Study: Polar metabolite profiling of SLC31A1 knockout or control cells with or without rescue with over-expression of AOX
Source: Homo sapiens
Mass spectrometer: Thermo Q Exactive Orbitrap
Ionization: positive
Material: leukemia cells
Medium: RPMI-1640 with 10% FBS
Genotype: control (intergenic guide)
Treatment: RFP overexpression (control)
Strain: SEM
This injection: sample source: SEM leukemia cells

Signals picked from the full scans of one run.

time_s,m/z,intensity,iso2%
98,798.592,5.2e5,-
99,746.602,2.8e6,-
99,311.185,1.4e6,-
99,814.626,1.3e6,-
99,774.592,1.2e6,-
99,84.507,5.3e5,-
99,692.553,4.7e5,-
99,118.065,4.7e5,-
99,171.138,4.4e5,-
101,184.073,7.7e5,-
102,701.552,1.0e6,-
102,862.619,6.2e5,-
102,675.537,3.8e5,-
104,703.569,8.3e6,11
104,78.174,4.1e5,-
105,309.227,5.2e5,-
107,524.371,1.6e6,-
108,251.185,7.0e5,-
108,522.355,4.4e5,-
110,496.340,6.7e5,-
113,788.608,9.1e6,11
113,772.614,7.3e5,-
113,720.583,5.9e5,-
113,774.629,5.9e5,15
113,748.607,3.8e5,-
117,264.079,7.5e5,36
120,228.196,2.4e6,-
120,160.043,1.7e6,5
122,335.105,2.2e6,-
122,176.071,9.9e5,-
128,226.180,2.4e6,-
128,459.067,1.8e6,7
128,244.191,1.5e6,-
132,212.165,4.3e5,-
135,184.061,7.4e5,-
135,222.032,4.5e5,34
135,445.051,4.3e5,-
138,239.066,5.2e6,-
138,192.160,2.2e6,-
138,238.082,1.9e6,-
138,239.149,1.3e6,-
138,195.077,4.4e5,-
138,256.176,4.0e5,-
146,195.123,3.2e6,-
146,114.091,3.9e5,-
149,167.082,9.4e6,1
149,121.076,9.4e5,-
152,138.091,6.8e5,-
153,169.097,3.8e5,-
155,151.097,1.3e6,-
157,168.123,4.4e5,-
158,366.074,9.5e5,5
163,166.098,3.6e6,-
163,144.982,1.0e6,-
164,417.020,7.4e5,11
166,190.098,5.6e5,-
167,166.098,6.2e6,-
167,102.055,6.3e5,-
170,155.082,1.3e6,-
170,256.093,1.0e6,-
173,123.055,9.9e5,-
181,313.103,3.8e5,-
184,166.098,6.5e6,-
184,482.905,4.0e5,-
188,466.906,1.6e6,20
188,878.871,1.3e6,35
191,873.915,1.7e6,32
191,137.071,8.2e5,-
191,139.087,6.8e5,-
193,450.932,3.9e6,12
193,101.071,3.5e6,-
193,289.091,2.7e6,2
193,127.039,2.4e6,-
193,149.071,1.3e6,-
193,186.076,5.1e5,-
194,185.092,2.7e7,1
196,201.087,5.2e5,-
199,170.081,1.5e6,-
199,410.939,5.2e5,-
202,203.103,7.3e5,-
202,113.071,7.2e5,-
203,445.977,2.9e7,12
203,477.949,1.3e6,-
204,174.076,3.7e5,-
207,232.154,1.1e6,-
221,172.061,5.2e5,-
227,74.060,4.0e5,-
228,257.077,1.6e7,-
228,180.087,2.5e6,-
230,343.112,1.9e6,2
230,213.087,8.1e5,-
230,841.941,5.9e5,29
237,130.050,4.5e5,-
238,89.997,3.7e5,-
243,143.082,1.7e6,-
244,136.062,9.3e5,-
252,289.055,4.5e6,2
255,148.060,1.2e6,-
255,114.066,7.7e5,-
255,117.085,5.0e5,-
